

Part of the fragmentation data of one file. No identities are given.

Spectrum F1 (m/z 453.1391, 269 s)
m/z (Th): 123.0403; 135.0175; 135.0382; 163.0392; 269.0822; 297.0772; 299.0780; 315.0878; 333.0981; 339.0868; 351.0858; 381.0987; 435.1287; 453.1393
intensity: 0.565; 0.543; 0.548; 1.000; 0.267; 0.744; 0.277; 0.427; 0.435; 0.331; 0.211; 0.250; 0.278; 0.972
